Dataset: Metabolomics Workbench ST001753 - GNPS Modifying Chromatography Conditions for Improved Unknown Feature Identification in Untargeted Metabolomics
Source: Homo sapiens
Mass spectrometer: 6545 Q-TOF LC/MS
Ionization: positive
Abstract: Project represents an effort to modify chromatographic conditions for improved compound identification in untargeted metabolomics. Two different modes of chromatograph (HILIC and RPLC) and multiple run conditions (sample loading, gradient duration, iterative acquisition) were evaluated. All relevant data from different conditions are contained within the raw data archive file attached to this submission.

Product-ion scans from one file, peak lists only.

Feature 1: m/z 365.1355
VERY STRONG (over 50%): [365.1337]
STRONG (20 to 50%): [69.0697, 262.2124]
MEDIUM (5 to 20%): [73.0750, 126.0518, 141.0531, 153.0513, 185.0376, 206.9385, 319.7888, 347.1169]
WEAK (up to 5%): [90.9736, 167.1034, 221.0162, 234.9023, 281.2860, 333.2061, 347.1819]

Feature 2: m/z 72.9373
VERY STRONG (over 50%): [55.9343, 72.9373]
STRONG (20 to 50%): [44.0497, 45.0331]
MEDIUM (5 to 20%): [41.0383, 43.0179, 43.0533, 56.0485]

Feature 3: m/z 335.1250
VERY STRONG (over 50%): [335.1239]
MEDIUM (5 to 20%): [166.8699, 258.9940, 273.7965]
WEAK (up to 5%): [57.0684, 101.1159, 185.0900, 260.8451, 317.2120]

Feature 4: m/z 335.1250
VERY STRONG (over 50%): [335.1215]
STRONG (20 to 50%): [239.0449]
MEDIUM (5 to 20%): [86.0598, 101.1158, 214.9130, 287.0067]
WEAK (up to 5%): [117.9573, 239.1016, 255.1309]

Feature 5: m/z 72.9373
VERY STRONG (over 50%): [41.0393, 45.0333, 55.9339, 72.9367]
STRONG (20 to 50%): [42.0339, 43.0186, 44.0503]
WEAK (up to 5%): [70.0632]

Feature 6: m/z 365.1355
VERY STRONG (over 50%): [365.1343]
MEDIUM (5 to 20%): [90.9772, 98.9172, 115.9555, 198.8665, 201.8632, 203.0516, 228.8902, 262.2169, 270.8777, 274.8046, 297.1669, 319.7967, 333.2806, 334.0410]
WEAK (up to 5%): [214.8915, 307.2671, 320.1893]

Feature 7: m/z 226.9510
VERY STRONG (over 50%): [90.9765]
STRONG (20 to 50%): [167.0165]
MEDIUM (5 to 20%): [58.0645, 103.0521, 135.1145, 137.0070, 167.8575, 183.0414, 197.0335]

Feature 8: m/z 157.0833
VERY STRONG (over 50%): [52.9481]
STRONG (20 to 50%): [96.9385, 112.8989]
MEDIUM (5 to 20%): [83.9271, 91.0524, 96.9892, 100.9683, 142.0750, 155.0691]

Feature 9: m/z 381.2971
VERY STRONG (over 50%): [73.0408, 90.9753]
STRONG (20 to 50%): [304.9557, 343.2432]
MEDIUM (5 to 20%): [270.8816, 306.3211]

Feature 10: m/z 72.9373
VERY STRONG (over 50%): [45.0338, 72.9371]
STRONG (20 to 50%): [55.9344]
MEDIUM (5 to 20%): [40.5713, 43.0165, 43.0556, 44.0502, 53.9384]
WEAK (up to 5%): [41.0383, 42.0330]

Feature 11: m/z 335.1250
VERY STRONG (over 50%): [335.1269]
STRONG (20 to 50%): [64.9768, 137.9624, 188.9194, 207.1276, 216.9929, 256.8644]
MEDIUM (5 to 20%): [169.9002, 198.8783]
WEAK (up to 5%): [199.1678, 207.1670, 217.0373, 269.1103, 303.2193]

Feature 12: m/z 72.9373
VERY STRONG (over 50%): [45.0341, 55.9345, 72.9368]
STRONG (20 to 50%): [43.0182]
MEDIUM (5 to 20%): [46.0651]
WEAK (up to 5%): [41.0399]

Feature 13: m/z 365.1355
VERY STRONG (over 50%): [365.1360]
MEDIUM (5 to 20%): [64.9753, 203.0554, 265.9677, 274.7755, 293.1455, 317.0490, 347.2788]
WEAK (up to 5%): [92.9771, 185.0429, 229.8980, 243.0954, 252.0191, 272.9344, 309.3618, 319.7963, 333.0809, 335.2981]

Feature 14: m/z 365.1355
VERY STRONG (over 50%): [365.1342]
MEDIUM (5 to 20%): [64.9750, 90.9764, 141.0925, 152.0661, 168.8664, 185.0395, 205.1511, 243.0943, 262.2062, 265.1203, 275.7996, 283.0339, 286.8693, 320.8821]
WEAK (up to 5%): [287.1090, 296.9734, 301.0864]

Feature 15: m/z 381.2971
VERY STRONG (over 50%): [381.2960]
MEDIUM (5 to 20%): [106.9686, 213.1210, 270.7612, 352.1278]
WEAK (up to 5%): [108.9436, 335.0962, 338.3742]

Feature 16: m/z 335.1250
VERY STRONG (over 50%): [335.1277]
STRONG (20 to 50%): [88.9760, 91.0538, 228.9762]
MEDIUM (5 to 20%): [46.0640, 90.9771, 95.0832, 107.0804, 109.0297, 136.9917, 168.8654, 168.8935, 197.0908, 245.0952, 303.2337]
WEAK (up to 5%): [179.1723, 221.1300]

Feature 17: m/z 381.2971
VERY STRONG (over 50%): [46.0650, 73.0405, 112.1103, 116.0524, 381.2965]
STRONG (20 to 50%): [123.0386, 173.1290, 350.2019, 363.3091]
MEDIUM (5 to 20%): [69.0684, 176.9893, 321.0477, 335.1977, 351.2487]

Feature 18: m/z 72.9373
VERY STRONG (over 50%): [45.0340, 55.9347, 72.9371]
STRONG (20 to 50%): [43.0179, 44.0503]
MEDIUM (5 to 20%): [41.0265, 41.0380, 56.0497, 57.0584]

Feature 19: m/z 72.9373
VERY STRONG (over 50%): [55.9348, 72.9371]
STRONG (20 to 50%): [44.0499, 45.0336]
MEDIUM (5 to 20%): [42.0338, 43.0179, 57.0574]
WEAK (up to 5%): [41.0386, 45.1782, 58.0411, 70.0638]

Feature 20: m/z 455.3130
VERY STRONG (over 50%): [455.3130]
MEDIUM (5 to 20%): [187.0344, 319.7881]
WEAK (up to 5%): [142.9393, 217.1149, 229.9956, 234.0856, 250.8807, 318.7920, 319.0457, 319.8617, 320.7930, 322.0960, 365.7816, 365.9209, 406.2230, 409.7846, 435.2130]

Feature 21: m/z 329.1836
VERY STRONG (over 50%): [98.9847, 329.1816]
STRONG (20 to 50%): [111.0166]
MEDIUM (5 to 20%): [44.0128, 53.0003, 72.0830, 91.0327, 112.0869, 209.1700, 241.1567, 250.8610, 284.2561]
WEAK (up to 5%): [99.0125, 111.9562]

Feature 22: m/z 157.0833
VERY STRONG (over 50%): [96.9378]
STRONG (20 to 50%): [51.9394, 69.9505, 83.9288]
MEDIUM (5 to 20%): [43.0539, 50.9537, 57.0430, 61.0401, 92.9676]

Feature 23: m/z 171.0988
VERY STRONG (over 50%): [86.9406, 93.9742]
STRONG (20 to 50%): [53.9467, 69.0692, 94.9654, 111.0414]
MEDIUM (5 to 20%): [52.9403, 79.9521, 97.9366, 98.9557, 126.8719]

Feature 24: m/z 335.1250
VERY STRONG (over 50%): [335.1244]
MEDIUM (5 to 20%): [91.0528, 112.1104, 196.8805, 246.9131, 303.1071, 304.2285]
WEAK (up to 5%): [88.9768, 219.1756, 246.9712, 289.1287, 318.1392]

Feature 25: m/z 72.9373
VERY STRONG (over 50%): [45.0334, 55.9346, 72.9369]
STRONG (20 to 50%): [44.0496]
MEDIUM (5 to 20%): [41.0390, 42.0342, 57.0582, 70.0647]

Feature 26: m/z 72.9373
VERY STRONG (over 50%): [72.9368]
STRONG (20 to 50%): [45.0336, 55.9341]
MEDIUM (5 to 20%): [43.0172, 44.0495, 57.0553]
WEAK (up to 5%): [45.5626, 56.9633]

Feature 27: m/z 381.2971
VERY STRONG (over 50%): [61.0407, 381.2919]
STRONG (20 to 50%): [313.1207]
MEDIUM (5 to 20%): [90.9759, 196.9958, 206.9940, 220.9415, 274.1834, 324.1714]

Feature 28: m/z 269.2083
VERY STRONG (over 50%): [269.2078]
STRONG (20 to 50%): [61.0392, 69.0686, 226.2460]
MEDIUM (5 to 20%): [46.0638, 64.9774, 90.9758, 193.8780, 209.0081, 209.8338]
WEAK (up to 5%): [252.9084]

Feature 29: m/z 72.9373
VERY STRONG (over 50%): [43.0181, 55.9344, 72.9362]
STRONG (20 to 50%): [45.0338, 47.0288]
MEDIUM (5 to 20%): [44.0498, 44.9972, 46.0637, 56.1430, 56.3407]
WEAK (up to 5%): [43.2064]

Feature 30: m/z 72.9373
VERY STRONG (over 50%): [45.0341, 72.9372]
STRONG (20 to 50%): [44.0493]
MEDIUM (5 to 20%): [43.0172, 44.0138, 55.9343, 57.0558]
WEAK (up to 5%): [55.0533, 70.0641]

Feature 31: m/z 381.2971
VERY STRONG (over 50%): [381.3009]
STRONG (20 to 50%): [46.0662]
MEDIUM (5 to 20%): [62.9814, 149.0147, 215.0316, 259.1073, 285.1797, 305.2415, 333.0477]
WEAK (up to 5%): [73.0398, 213.0450, 253.1355, 273.2215, 335.2216, 348.9774]

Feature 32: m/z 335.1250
VERY STRONG (over 50%): [335.1261]
MEDIUM (5 to 20%): [43.0546, 45.0346, 90.9765, 178.9435, 189.0319, 201.8039, 242.8586, 255.8663, 275.0291]
WEAK (up to 5%): [45.0708, 218.1169, 244.8829]

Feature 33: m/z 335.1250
VERY STRONG (over 50%): [335.1234]
STRONG (20 to 50%): [64.9785]
MEDIUM (5 to 20%): [68.9947, 154.9830, 168.8570, 279.0642, 287.1153, 303.2369, 305.0889]
WEAK (up to 5%): [120.9449, 199.0026, 275.1584, 289.0095]

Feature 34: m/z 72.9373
VERY STRONG (over 50%): [45.0336, 55.9339, 72.9365]
STRONG (20 to 50%): [42.0343]
MEDIUM (5 to 20%): [43.0180, 44.0480, 45.0456, 56.0485]

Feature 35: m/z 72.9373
VERY STRONG (over 50%): [45.0340, 55.9342, 72.9365]
MEDIUM (5 to 20%): [41.0382, 44.0487, 46.0644]
WEAK (up to 5%): [43.0532, 44.0685]

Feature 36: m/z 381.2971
VERY STRONG (over 50%): [381.2928]
STRONG (20 to 50%): [46.0643, 117.9554]
MEDIUM (5 to 20%): [64.9781, 73.0371, 82.9424, 86.0941, 285.8012, 314.2130, 350.0226]
WEAK (up to 5%): [82.9611]

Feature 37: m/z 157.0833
VERY STRONG (over 50%): [51.9403, 52.9484, 83.9285, 96.9384]
STRONG (20 to 50%): [41.0383, 57.0683, 63.9258, 72.9358, 80.9640]
MEDIUM (5 to 20%): [73.0411, 94.9426]

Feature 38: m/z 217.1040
VERY STRONG (over 50%): [55.9343, 84.9380, 184.8608, 217.1026]
STRONG (20 to 50%): [72.9356, 128.8696, 140.8692, 186.9612]
MEDIUM (5 to 20%): [85.9362, 130.0922, 139.8645, 156.8630]

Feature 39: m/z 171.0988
VERY STRONG (over 50%): [93.9681, 108.9660, 157.0849]
STRONG (20 to 50%): [97.9372, 98.0055, 169.0715]
MEDIUM (5 to 20%): [94.0667]

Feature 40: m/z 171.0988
VERY STRONG (over 50%): [73.0384, 83.9292, 94.9657, 97.9366]
STRONG (20 to 50%): [83.0597, 97.1002, 111.0891, 138.9923]
MEDIUM (5 to 20%): [52.9398, 111.1067, 137.9611]

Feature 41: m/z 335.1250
VERY STRONG (over 50%): [335.1240]
STRONG (20 to 50%): [91.0533]
MEDIUM (5 to 20%): [85.1006, 88.9805, 89.0562, 90.9733, 173.0502, 226.8964, 266.9176, 289.1584, 303.1125]
WEAK (up to 5%): [118.1164, 259.9924, 303.0315, 303.2213, 312.8820]

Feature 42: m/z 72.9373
VERY STRONG (over 50%): [45.0340, 72.9375]
STRONG (20 to 50%): [44.0501, 55.9344]
MEDIUM (5 to 20%): [42.0102, 42.0339, 43.0188]
WEAK (up to 5%): [45.3567, 57.0126]

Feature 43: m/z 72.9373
VERY STRONG (over 50%): [55.9341, 72.9370]
STRONG (20 to 50%): [45.0336]
MEDIUM (5 to 20%): [41.0388, 43.0180, 43.0372, 44.0483, 53.9390, 71.0698]
WEAK (up to 5%): [56.9580]

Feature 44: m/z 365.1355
VERY STRONG (over 50%): [365.1344]
STRONG (20 to 50%): [64.9785]
MEDIUM (5 to 20%): [107.0879, 158.9654, 243.0954, 265.0809, 307.2733, 319.2228]
WEAK (up to 5%): [168.9307, 204.9465, 225.8925, 240.2258, 349.1807]

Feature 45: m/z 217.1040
VERY STRONG (over 50%): [156.8670, 217.1022]
MEDIUM (5 to 20%): [43.0194, 55.9343, 84.9379, 90.0467, 113.0446, 126.0617, 129.8670, 144.9262, 167.8590, 184.8596]
WEAK (up to 5%): [90.9761, 105.0696, 141.8730]

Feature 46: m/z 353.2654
VERY STRONG (over 50%): [90.9748, 111.1170, 168.8598, 233.0638, 353.2661]
STRONG (20 to 50%): [80.9469, 195.0173, 200.9529, 203.0498, 220.1115, 255.1422, 310.3420]
MEDIUM (5 to 20%): [71.0841, 163.9087, 212.0097, 298.1903, 335.1959, 339.1487]

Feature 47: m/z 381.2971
VERY STRONG (over 50%): [75.0424, 381.2982]
STRONG (20 to 50%): [90.9726, 147.9126, 282.8431, 307.1454, 349.2398, 377.7055]
MEDIUM (5 to 20%): [262.2348, 276.1840, 314.1215]

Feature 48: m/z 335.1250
VERY STRONG (over 50%): [335.1230]
MEDIUM (5 to 20%): [64.9740, 80.9478, 88.9776, 90.9756, 133.9760, 214.1050, 274.1692, 291.1476, 302.9082, 315.2180]
WEAK (up to 5%): [40.9996, 85.9462, 118.9781, 121.0997, 158.9632, 171.0048, 198.0256]

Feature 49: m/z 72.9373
VERY STRONG (over 50%): [72.9375]
STRONG (20 to 50%): [45.0343, 55.9344]
MEDIUM (5 to 20%): [41.0384, 42.0349, 43.0004, 43.0184, 43.0553]
WEAK (up to 5%): [44.0495, 45.1111, 45.3235, 58.0213]

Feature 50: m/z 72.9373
VERY STRONG (over 50%): [45.0341, 55.9351, 72.9372]
STRONG (20 to 50%): [41.0390]
MEDIUM (5 to 20%): [42.0329, 43.0187, 44.0496, 44.9980, 55.0536, 70.0637]
WEAK (up to 5%): [46.0644]

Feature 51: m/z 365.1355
VERY STRONG (over 50%): [365.1360]
MEDIUM (5 to 20%): [64.9758, 90.9745, 95.0842, 300.8000, 332.9495, 333.1996]
WEAK (up to 5%): [90.9990, 126.0534, 185.0381, 216.9809, 245.2257, 262.2113, 262.2294, 320.0781]

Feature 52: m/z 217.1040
VERY STRONG (over 50%): [80.9477]
STRONG (20 to 50%): [55.9338, 139.8629, 156.8678, 217.1025]
MEDIUM (5 to 20%): [51.9383, 81.0693, 84.9341, 135.0226, 140.8691, 142.0775, 171.8535, 184.8626, 185.8577]
WEAK (up to 5%): [141.8691]

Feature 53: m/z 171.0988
VERY STRONG (over 50%): [97.9389]
STRONG (20 to 50%): [41.0387, 96.9348, 139.0361]
MEDIUM (5 to 20%): [53.9490, 143.0844]

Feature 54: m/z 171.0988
VERY STRONG (over 50%): [57.0341, 86.0691, 97.9385]
STRONG (20 to 50%): [53.9376, 69.9408, 94.9423]
MEDIUM (5 to 20%): [68.9338]

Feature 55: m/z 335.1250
VERY STRONG (over 50%): [335.1244]
STRONG (20 to 50%): [90.9762, 149.0222]
MEDIUM (5 to 20%): [64.9769, 129.0993, 159.1152, 225.8871, 247.1703, 256.8620, 285.0817]
WEAK (up to 5%): [198.9716]

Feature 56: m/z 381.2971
VERY STRONG (over 50%): [381.2937]
STRONG (20 to 50%): [71.0838, 160.0290, 289.1142, 335.2560, 363.1761]
MEDIUM (5 to 20%): [73.0369, 90.9773, 183.0645, 209.0762, 218.1461, 233.8698, 246.0049, 268.0721, 291.8073, 307.0357, 338.2464]
WEAK (up to 5%): [266.0384]

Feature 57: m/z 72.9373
VERY STRONG (over 50%): [55.9342]
STRONG (20 to 50%): [45.0332]
MEDIUM (5 to 20%): [43.0172, 44.0482, 45.0148, 45.0526, 72.9369]
WEAK (up to 5%): [41.0377, 42.0332]

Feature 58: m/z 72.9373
VERY STRONG (over 50%): [55.9345, 72.9371]
STRONG (20 to 50%): [45.0338]
MEDIUM (5 to 20%): [43.0180, 44.0125]
WEAK (up to 5%): [48.6784]

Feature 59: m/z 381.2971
VERY STRONG (over 50%): [381.2982]
STRONG (20 to 50%): [61.0372, 63.0441, 105.0326, 136.0048, 269.1460]
MEDIUM (5 to 20%): [57.0317, 117.0902, 245.1158, 256.1387, 320.9431, 349.1263, 349.1945, 363.1329]
WEAK (up to 5%): [63.0667, 90.9734, 363.1791]

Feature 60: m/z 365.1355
VERY STRONG (over 50%): [365.1327]
STRONG (20 to 50%): [64.9782]
MEDIUM (5 to 20%): [185.0532, 203.0510, 243.0936, 274.7953, 332.9475]
WEAK (up to 5%): [65.0072, 90.9736, 150.0208, 185.0811]

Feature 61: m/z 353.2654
VERY STRONG (over 50%): [64.9782, 73.0401, 80.9464, 90.9742, 267.1207, 285.9623, 353.2621]
STRONG (20 to 50%): [203.0143, 262.2568, 293.0905, 308.2255]
MEDIUM (5 to 20%): [67.0514, 227.1799, 296.1499, 309.2639, 321.2409]

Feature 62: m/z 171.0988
VERY STRONG (over 50%): [97.9373]
STRONG (20 to 50%): [59.0485, 84.9592, 109.0955, 126.8749]
MEDIUM (5 to 20%): [93.9722, 130.0615]
WEAK (up to 5%): [82.0638, 97.9734]

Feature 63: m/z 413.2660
VERY STRONG (over 50%): [413.2626]
STRONG (20 to 50%): [301.1378]
MEDIUM (5 to 20%): [189.0169, 277.8120, 307.8102, 337.8260, 338.2516, 353.8168, 367.8022]
WEAK (up to 5%): [90.9726, 302.1403]

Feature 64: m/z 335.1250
VERY STRONG (over 50%): [335.1223]
STRONG (20 to 50%): [90.9772]
MEDIUM (5 to 20%): [60.0450, 64.9766, 145.0597, 158.0092, 194.8652, 204.8967, 211.1780, 228.9091, 242.8912, 291.2723, 303.2331]
WEAK (up to 5%): [198.9649, 199.9933, 226.8919, 258.9897]

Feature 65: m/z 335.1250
VERY STRONG (over 50%): [335.1240]
STRONG (20 to 50%): [230.9012]
MEDIUM (5 to 20%): [46.0638, 64.9780, 167.8686, 185.1093, 198.9227, 236.0830]
WEAK (up to 5%): [246.9703, 277.1795]

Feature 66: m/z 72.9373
VERY STRONG (over 50%): [42.0345, 44.0499, 45.0343, 72.9370]
STRONG (20 to 50%): [43.0188, 44.0134, 45.0537, 55.9342, 57.0573]
MEDIUM (5 to 20%): [41.0387, 70.0643]

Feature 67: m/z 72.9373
VERY STRONG (over 50%): [72.9371]
STRONG (20 to 50%): [45.0338, 55.9345]
MEDIUM (5 to 20%): [43.0184, 44.9979, 53.0378]
WEAK (up to 5%): [55.0533]

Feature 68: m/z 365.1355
VERY STRONG (over 50%): [365.1328]
MEDIUM (5 to 20%): [71.0861, 82.9453, 90.9764, 126.0531, 150.1030, 162.0988, 203.0558, 240.2260, 243.0946, 252.2642, 333.1458, 346.9022]
WEAK (up to 5%): [144.0343, 251.2309, 274.7993, 305.1324, 325.1559]

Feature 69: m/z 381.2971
VERY STRONG (over 50%): [381.2944]
STRONG (20 to 50%): [81.0707, 325.3081, 335.2888, 364.2289]
MEDIUM (5 to 20%): [90.9754, 97.1016, 108.0561, 233.0777, 260.9295, 266.1129, 292.1691]
WEAK (up to 5%): [75.0926, 313.1778, 365.2140, 377.9324]

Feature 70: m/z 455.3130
VERY STRONG (over 50%): [455.3117]
MEDIUM (5 to 20%): [64.9778, 198.9332, 315.1540, 320.8022, 329.1748, 364.7812, 381.7892, 409.7917]
WEAK (up to 5%): [269.9064, 313.1828, 318.7906, 319.7876, 319.8917, 350.1190, 382.1313, 383.0743, 436.1597]

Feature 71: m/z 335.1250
VERY STRONG (over 50%): [335.1236]
MEDIUM (5 to 20%): [90.9764, 149.0154, 191.9014, 196.8799, 198.9711, 221.0353, 234.9398, 240.1079, 303.9132]
WEAK (up to 5%): [90.0542, 91.1121, 167.0633, 227.9093, 241.0780, 315.2123, 317.2033, 317.2592]

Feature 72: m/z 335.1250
VERY STRONG (over 50%): [335.1251]
STRONG (20 to 50%): [71.0829]
MEDIUM (5 to 20%): [46.0639, 199.1406, 258.9866, 291.1372, 303.1331]

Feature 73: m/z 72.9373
VERY STRONG (over 50%): [45.0338, 72.9371]
STRONG (20 to 50%): [43.0180, 55.9344]
WEAK (up to 5%): [41.0397, 43.0374, 44.0484, 57.0558]

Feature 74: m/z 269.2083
VERY STRONG (over 50%): [269.2076]
STRONG (20 to 50%): [105.0696, 128.9646, 166.8763]
MEDIUM (5 to 20%): [57.0684, 69.0682, 73.0371, 98.0931, 105.0321, 226.2549]
WEAK (up to 5%): [81.0686, 105.1159]
